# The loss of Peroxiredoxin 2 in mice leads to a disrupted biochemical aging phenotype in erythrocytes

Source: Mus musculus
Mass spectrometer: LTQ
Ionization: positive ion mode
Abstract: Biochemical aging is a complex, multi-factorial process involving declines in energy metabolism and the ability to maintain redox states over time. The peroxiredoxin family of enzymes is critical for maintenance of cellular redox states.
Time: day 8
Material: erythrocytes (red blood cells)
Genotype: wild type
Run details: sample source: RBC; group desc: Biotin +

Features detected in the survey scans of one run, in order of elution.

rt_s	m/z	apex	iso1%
214	760.8	1.2e4	-
214	468.4	1.2e4	-
214	615.0	1.1e4	-
214	529.0	1.1e4	-
214	375.3	7.1e4	-
214	444.9	6.0e4	-
214	425.2	5.7e4	-
214	464.1	4.7e4	19
214	137.2	4.4e4	-
214	418.3	4.2e4	-
214	415.2	3.7e4	-
214	427.2	3.4e4	-
214	281.1	2.7e4	-
214	308.4	2.5e4	-
214	592.8	2.2e4	-
214	451.1	2.1e4	-
214	591.9	2.0e4	-
214	591.0	1.9e4	-
214	398.2	1.7e4	-
214	421.1	1.6e4	-
214	243.6	1.5e4	-
214	408.4	1.4e4	-
214	681.0	1.3e4	-
214	504.3	1.1e4	-
214	467.1	9.9e3	-
215	134.3	8.0e4	-
215	449.4	3.0e4	-
215	311.0	2.8e4	-
215	296.1	2.3e4	-
215	429.0	1.8e4	-
215	609.0	1.7e4	-
215	352.2	1.4e4	-
215	306.0	1.4e4	-
215	607.9	1.1e4	-
215	583.5	1.1e4	55
215	311.9	3.7e4	-
215	289.1	2.9e4	-
215	295.5	2.4e4	-
215	696.3	1.3e4	31
215	357.2	3.7e4	-
215	298.0	3.2e4	-
215	314.2	2.0e4	-
215	285.1	1.2e4	-
215	332.1	1.1e4	-
216	431.2	1.1e4	-
217	194.2	4.3e4	-
217	322.2	1.6e4	-
217	343.2	4.8e4	-
217	344.2	2.8e4	-
217	408.7	2.0e4	-
218	330.2	2.1e4	-
218	190.0	7.9e4	-
219	379.2	7.2e4	23
219	378.1	4.8e4	-
219	336.9	2.4e4	-
219	383.4	1.5e4	-
219	377.1	1.4e4	-
219	740.4	1.1e4	-
219	370.5	1.1e4	-
219	464.0	3.3e4	23
219	386.3	1.8e4	-
219	398.2	1.1e4	-
220	162.1	3.0e4	-
220	331.0	1.8e4	-
220	317.2	1.3e4	-
220	145.1	2.9e4	-
220	421.2	1.3e4	-
220	265.1	1.3e4	-
220	270.2	1.2e4	-
221	316.9	1.3e4	-
222	121.2	2.6e4	-
222	194.1	3.4e4	-
222	176.1	3.4e4	-
222	336.4	1.7e4	-
222	341.3	1.0e4	-
223	319.1	2.7e4	-
223	810.4	1.9e4	-
223	401.3	5.4e4	-
223	393.0	2.3e4	-
223	805.5	1.7e4	-
223	263.1	1.2e4	-
223	339.1	1.0e4	-
224	346.1	2.0e4	-
224	398.1	1.4e4	-
224	805.9	1.2e4	-
224	337.8	1.2e4	-
224	362.1	1.2e4	-
226	439.4	1.1e4	-
226	416.2	1.0e4	-
226	103.2	4.7e4	-
226	240.1	3.9e4	-
226	143.2	3.6e4	-
226	811.0	3.1e4	-
226	262.1	2.0e4	-
226	440.0	1.1e4	-
226	321.1	4.6e4	-
226	423.2	3.3e4	-
226	257.1	1.9e4	-
226	424.0	1.6e4	-
227	429.7	2.4e4	-
227	281.1	2.2e4	-
227	320.2	1.9e4	-
227	293.0	1.6e4	-
227	810.4	1.4e4	-
227	331.2	1.3e4	-
227	806.9	1.1e4	-
227	303.1	1.1e4	-
227	190.0	8.5e4	-
227	166.1	8.4e4	-
227	312.9	4.8e4	-
227	315.4	4.7e4	-
227	300.0	3.7e4	-
227	298.1	3.3e4	-
227	430.3	2.6e4	40
227	312.1	2.4e4	-
227	266.0	2.3e4	-
227	283.1	2.3e4	-
227	413.4	1.9e4	-
227	290.0	1.8e4	-
227	322.3	1.8e4	-
227	282.0	1.7e4	-
227	294.0	1.7e4	-
227	292.0	1.6e4	-
227	432.1	1.4e4	-
227	291.1	1.3e4	-
227	433.2	1.3e4	-
227	443.9	1.2e4	-
227	405.8	1.1e4	-
228	410.6	4.0e4	-
228	314.0	2.0e4	-
228	363.2	1.3e4	-
228	328.1	1.1e4	-
228	101.2	6.0e4	-
228	163.1	4.6e4	-
228	194.4	4.2e4	-
228	805.2	1.8e4	-
228	367.3	1.1e4	-
229	375.3	2.7e4	-
229	345.3	1.6e4	-
229	346.2	1.5e4	-
229	355.2	1.2e4	-
229	348.2	1.0e4	-
229	376.0	6.7e4	-
229	383.2	4.5e4	34
229	361.2	3.8e4	-
229	360.2	3.4e4	-
229	382.2	2.4e4	-
229	362.2	2.2e4	-
229	381.2	1.4e4	-
229	390.5	1.1e4	-
229	411.6	8.4e4	-
229	254.1	2.8e4	-
229	319.0	2.8e4	-
229	359.3	2.5e4	-
229	428.0	1.3e4	-
230	148.3	4.7e4	-
230	806.4	1.0e4	42
230	445.2	3.1e4	34
230	375.0	2.8e4	-
230	392.0	2.4e4	-
230	393.0	1.9e4	-
230	434.2	1.6e4	-
230	306.0	1.3e4	-
230	422.2	1.3e4	-
230	398.2	1.2e4	-
230	447.8	1.0e4	-
231	489.5	1.7e4	44
231	806.7	1.3e4	-
231	352.9	1.0e4	-
231	811.1	3.4e4	-
231	111.2	1.0e4	-
232	259.2	1.8e4	-
232	243.1	1.6e4	-
232	370.9	1.4e4	-
233	194.2	4.1e4	-
233	282.3	1.3e4	-
233	467.3	2.8e4	-
233	474.3	1.2e4	-
233	719.0	1.4e4	-
234	272.1	1.4e4	-
235	351.1	1.6e4	-
235	811.0	3.8e4	-
235	242.1	2.3e4	-
235	274.1	1.2e4	-
235	334.1	1.0e4	-
236	211.1	4.9e4	-
236	189.1	4.1e4	-
236	393.4	1.6e4	-
236	140.2	1.5e4	-
236	237.1	1.5e4	-
236	265.1	1.4e4	-
236	489.4	3.5e4	-
236	369.1	1.2e4	-
236	120.1	1.2e4	-
236	496.4	1.7e4	-
237	326.2	3.5e4	-
237	305.2	1.6e4	-
237	603.8	1.1e4	59
237	403.0	1.1e4	-
237	325.2	7.2e4	-
